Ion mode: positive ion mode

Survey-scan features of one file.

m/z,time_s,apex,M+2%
520.457,955,3.8e1,-
512.483,955,3.7e1,-
702.640,955,3.6e1,-
621.429,955,1.8e1,-
654.570,956,4.6e1,-
702.630,956,4.3e1,-
656.569,956,3.1e1,-
698.603,956,2.6e1,-
494.448,956,2.5e1,-
623.584,956,5.0e1,-
596.572,956,4.9e1,-
537.487,956,3.3e1,-
572.487,956,3.2e1,-
685.592,956,2.8e1,-
706.644,956,2.7e1,-
714.637,956,2.3e1,-
471.307,956,1.7e1,-
513.497,956,1.3e1,-
603.365,956,1.2e1,-
453.757,956,9.1e0,-
185.990,956,8.1e0,-
624.600,957,5.8e1,-
664.626,957,4.9e1,-
510.469,957,4.9e1,-
937.504,957,4.2e1,-
532.447,957,3.0e1,-
689.622,957,2.3e1,-
710.633,957,1.8e1,-
519.447,957,1.8e1,-
756.677,957,1.3e1,-
595.556,957,5.4e1,-
677.611,957,4.0e1,-
700.607,957,3.6e1,-
569.549,957,2.8e1,-
186.984,957,2.4e1,-
509.444,957,2.1e1,-
102.131,957,1.6e1,-
928.174,957,1.1e1,-
704.649,958,3.8e1,-
549.491,958,3.5e1,-
603.519,958,3.4e1,-
742.652,958,2.3e1,-
673.597,958,2.3e1,-
406.313,958,2.1e1,-
530.428,958,1.9e1,-
184.985,958,5.9e1,-
285.285,958,3.4e1,-
583.567,958,3.2e1,-
670.576,958,3.1e1,-
715.145,958,1.6e1,-
557.553,958,1.5e1,-
616.546,959,5.6e1,-
143.967,959,5.3e1,-
563.501,959,4.4e1,-
338.327,959,2.4e1,-
165.992,959,1.4e1,-
584.576,959,2.8e1,-
523.476,959,2.7e1,-
701.621,959,2.6e1,-
713.621,959,1.8e1,-
740.644,959,1.8e1,-
658.582,960,5.1e1,-
628.545,960,4.1e1,-
494.441,960,2.7e1,-
673.609,960,2.7e1,-
617.380,960,2.7e1,-
927.149,960,1.8e1,-
559.338,960,1.4e1,-
472.461,960,1.1e1,-
661.596,960,3.8e1,-
675.597,960,3.3e1,-
555.527,960,3.1e1,-
718.650,960,3.0e1,-
705.657,960,2.7e1,-
504.438,960,1.4e1,-
548.492,961,5.7e1,-
678.630,961,4.6e1,-
617.538,961,3.8e1,-
141.984,961,3.5e1,-
518.450,961,2.2e1,-
338.322,961,1.9e1,-
649.601,961,4.7e1,-
581.550,961,4.6e1,-
539.509,961,3.6e1,-
142.990,961,1.7e1,-
616.538,962,5.7e1,-
520.449,962,3.8e1,-
549.478,962,2.8e1,-
547.471,962,2.2e1,-
712.618,962,2.1e1,-
398.275,962,1.3e1,-
495.451,962,1.6e1,-
529.521,962,1.2e1,-
674.613,963,5.6e1,-
630.551,963,5.6e1,-
621.570,963,4.3e1,-
686.611,963,3.9e1,-
537.475,963,3.5e1,-
631.564,963,3.5e1,-
677.615,963,3.3e1,-
742.663,963,2.6e1,-
482.446,963,2.1e1,-
734.697,963,2.1e1,-
574.498,963,5.3e1,-
591.529,963,4.7e1,-
674.602,963,4.6e1,-
565.510,963,4.3e1,-
141.988,963,3.7e1,-
541.530,963,2.6e1,-
705.667,963,2.1e1,-
611.489,963,1.2e1,-
532.458,964,3.0e1,-
601.506,964,2.4e1,-
514.510,964,2.3e1,-
635.581,964,5.2e1,-
663.612,964,3.5e1,-
698.618,964,2.8e1,-
102.136,964,2.2e1,-
470.444,964,1.9e1,-
782.509,964,1.7e1,-
101.516,964,9.1e0,-
617.543,965,4.3e1,-
441.283,965,4.0e1,-
597.577,965,3.1e1,-
716.650,965,2.9e1,-
683.586,965,2.2e1,-
726.626,965,2.0e1,-
607.558,965,5.8e1,-
603.521,965,4.4e1,-
647.579,965,3.7e1,-
498.469,965,3.2e1,-
528.500,965,2.5e1,-
217.109,965,1.4e1,-
430.900,965,1.2e1,-
579.534,966,5.1e1,-
633.569,966,4.8e1,-
619.564,966,4.7e1,-
671.574,966,2.4e1,-
660.595,967,5.9e1,-
577.508,967,4.6e1,-
665.620,967,4.4e1,-
510.469,967,3.9e1,-
670.591,967,3.5e1,-
589.513,967,3.1e1,-
706.683,967,3.0e1,-
587.488,967,2.4e1,-
170.101,967,1.5e1,-
676.622,967,5.8e1,-
547.461,967,3.1e1,-
140.999,967,2.9e1,-
523.465,967,2.2e1,-
570.441,967,2.2e1,-
772.709,967,1.8e1,-
715.151,967,1.5e1,-
623.586,968,4.9e1,-
600.510,968,3.7e1,-
575.492,968,3.5e1,-
728.652,968,2.6e1,-
223.984,968,2.2e1,-
768.653,968,1.1e1,-
629.522,968,2.7e1,-
141.985,968,2.7e1,-
413.241,968,2.6e1,-
141.002,968,2.5e1,-
484.462,968,2.5e1,-
485.336,968,2.2e1,-
112.525,968,1.8e1,-
699.589,968,1.5e1,-
740.670,968,1.5e1,-
186.150,968,1.4e1,-
124.096,968,9.1e0,-
526.502,969,4.6e1,-
546.464,969,3.4e1,-
698.602,969,2.9e1,-
129.991,969,1.9e1,-
124.089,969,1.0e1,-
105.959,969,1.0e1,-
115.970,969,8.1e0,-
579.526,969,4.9e1,-
672.589,969,3.9e1,-
556.554,969,3.5e1,-
724.621,969,2.4e1,-
639.513,969,1.5e1,-
186.142,969,1.0e1,-
524.488,970,5.6e1,-
609.574,970,4.9e1,-
619.553,970,4.5e1,-
673.592,970,3.1e1,-
938.539,970,1.9e1,-
545.448,970,1.7e1,-
310.297,970,1.7e1,-
257.125,970,1.7e1,-
927.199,970,1.6e1,-
493.434,970,1.1e1,-
522.470,970,4.8e1,-
143.964,970,4.5e1,-
668.572,970,3.5e1,-
615.523,970,3.3e1,-
273.161,970,2.8e1,-
626.627,970,1.7e1,-
676.612,971,5.5e1,-
652.615,971,5.1e1,-
548.487,971,4.4e1,-
589.521,971,4.3e1,-
628.542,971,4.0e1,-
338.326,971,3.8e1,-
319.290,971,3.4e1,-
546.468,971,3.3e1,-
745.652,971,1.9e1,-
692.644,971,4.4e1,-
665.614,971,2.8e1,-
498.478,971,2.8e1,-
598.595,971,2.6e1,-
560.478,972,4.1e1,-
688.626,972,4.1e1,-
661.592,972,3.3e1,-
703.623,972,2.9e1,-
937.520,972,2.7e1,-
514.497,972,2.3e1,-
658.579,972,5.6e1,-
691.631,972,3.0e1,-
727.643,972,1.0e1,-
569.538,973,3.9e1,-
556.533,973,3.6e1,-
535.462,973,2.9e1,-
558.468,973,2.9e1,-
612.615,973,2.7e1,-
182.192,973,2.6e1,-
601.378,973,2.3e1,-
542.521,973,3.3e1,-
627.645,973,1.6e1,-
548.491,974,4.9e1,-
457.305,974,2.4e1,-
182.964,974,2.1e1,-
720.685,974,1.6e1,-
624.600,974,6.0e1,-
630.550,974,5.6e1,-
633.561,974,5.0e1,-
607.546,974,5.0e1,-
600.500,974,4.1e1,-
706.672,974,3.8e1,-
413.248,974,2.7e1,-
605.538,975,4.6e1,-
686.613,975,3.3e1,-
597.575,975,2.9e1,-
545.440,975,1.5e1,-
490.413,975,1.5e1,-
767.647,975,1.0e1,-
567.529,975,4.2e1,-
591.523,975,4.1e1,-
556.544,975,3.5e1,-
546.463,975,3.1e1,-
215.122,975,3.1e1,-
186.989,975,2.0e1,-
521.453,975,2.0e1,-
105.961,975,1.1e1,-
602.519,976,5.5e1,-
525.488,976,3.4e1,-
226.953,976,3.0e1,-
716.664,976,2.8e1,-
549.479,976,2.5e1,-
689.627,976,2.4e1,-
559.456,976,2.3e1,-
482.447,976,2.2e1,-
519.424,976,1.8e1,-
100.016,976,1.2e1,-
516.434,976,1.0e1,-
650.602,976,5.9e1,-
682.600,976,3.9e1,-
625.588,976,3.6e1,-
583.563,976,3.6e1,-
587.481,976,3.5e1,-
695.583,976,2.3e1,-
770.648,976,2.0e1,-
663.613,977,4.5e1,-
666.634,977,4.4e1,-
522.474,977,4.3e1,-
631.550,977,4.3e1,-
526.505,977,4.3e1,-
586.497,977,3.4e1,-
143.963,977,3.4e1,-
430.887,977,1.3e1,-
540.517,977,5.1e1,-
619.561,977,4.9e1,-
675.617,977,3.9e1,-
577.516,977,3.7e1,-
563.486,977,3.1e1,-
470.443,977,1.8e1,-
678.624,978,4.8e1,-
553.511,978,4.3e1,-
184.984,978,3.2e1,-
500.483,978,1.7e1,-
495.454,978,1.2e1,-
147.937,978,1.2e1,-
250.168,978,8.1e0,-
588.510,978,5.3e1,-
581.541,978,4.9e1,-
617.535,978,4.0e1,-
685.591,978,3.2e1,-
229.139,978,3.1e1,-
730.666,978,2.7e1,-
514.511,978,1.9e1,-
661.597,979,4.2e1,-
565.514,979,4.2e1,-
548.481,979,5.0e1,-
635.574,979,4.8e1,-
586.489,979,3.2e1,-
656.575,980,4.4e1,-
698.615,980,3.3e1,-
575.495,980,3.1e1,-
265.953,980,2.5e1,-
129.992,980,2.4e1,-
717.646,980,2.0e1,-
427.281,980,1.9e1,-
186.146,980,1.5e1,-
658.577,980,5.6e1,-
567.520,980,3.9e1,-
701.613,980,3.5e1,-
600.506,980,3.3e1,-
443.306,980,1.1e1,-
577.508,981,4.3e1,-
633.578,981,4.2e1,-
542.533,981,2.5e1,-
737.635,981,1.6e1,-
560.478,981,4.1e1,-
528.513,981,2.2e1,-
514.495,981,1.7e1,-
440.398,981,8.1e0,-
628.529,982,4.8e1,-
645.553,982,4.2e1,-
657.552,982,3.4e1,-
631.554,982,3.3e1,-
561.480,982,2.7e1,-
513.481,982,1.7e1,-
481.431,982,1.4e1,-
442.291,982,1.2e1,-
538.503,982,5.7e1,-
652.620,982,5.1e1,-
146.983,982,3.4e1,-
702.646,982,3.3e1,-
687.618,982,3.1e1,-
498.479,982,2.9e1,-
520.450,982,2.4e1,-
937.528,982,1.9e1,-
676.613,983,5.7e1,-
637.592,983,5.2e1,-
574.492,983,5.1e1,-
666.622,983,4.9e1,-
591.523,983,4.5e1,-
659.575,983,4.4e1,-
413.255,983,4.2e1,-
647.576,983,4.0e1,-
682.624,983,3.6e1,-
665.611,983,3.6e1,-
558.460,983,3.2e1,-
597.590,983,3.0e1,-
584.567,983,2.7e1,-
635.583,983,4.8e1,-
686.598,983,4.5e1,-
526.505,983,4.2e1,-
708.633,983,3.6e1,-
570.433,983,2.1e1,-
338.326,983,2.0e1,-
141.984,983,1.8e1,-
504.422,983,1.3e1,-
938.513,983,1.2e1,-
690.630,984,4.7e1,-
551.490,984,3.9e1,-
675.601,984,3.2e1,-
549.474,984,3.2e1,-
716.645,984,2.4e1,-
729.635,984,2.4e1,-
683.579,984,2.4e1,-
484.458,984,2.2e1,-
742.655,984,1.8e1,-
171.150,984,1.4e1,-
142.999,984,8.1e0,-
553.520,984,3.8e1,-
537.485,984,3.8e1,-
184.988,984,3.2e1,-
523.460,984,2.8e1,-
710.655,984,2.4e1,-
624.163,984,2.4e1,-
111.526,984,1.8e1,-
739.630,984,1.6e1,-
638.600,985,6.1e1,-
581.547,985,5.2e1,-
609.569,985,4.9e1,-
611.582,985,2.9e1,-
738.641,985,2.5e1,-
633.564,985,5.2e1,-
680.630,985,5.0e1,-
692.644,985,4.9e1,-
619.551,985,4.6e1,-
651.610,985,3.9e1,-
496.456,985,3.3e1,-
703.642,985,2.5e1,-
100.512,985,1.9e1,-
742.667,985,1.9e1,-
927.170,985,1.7e1,-
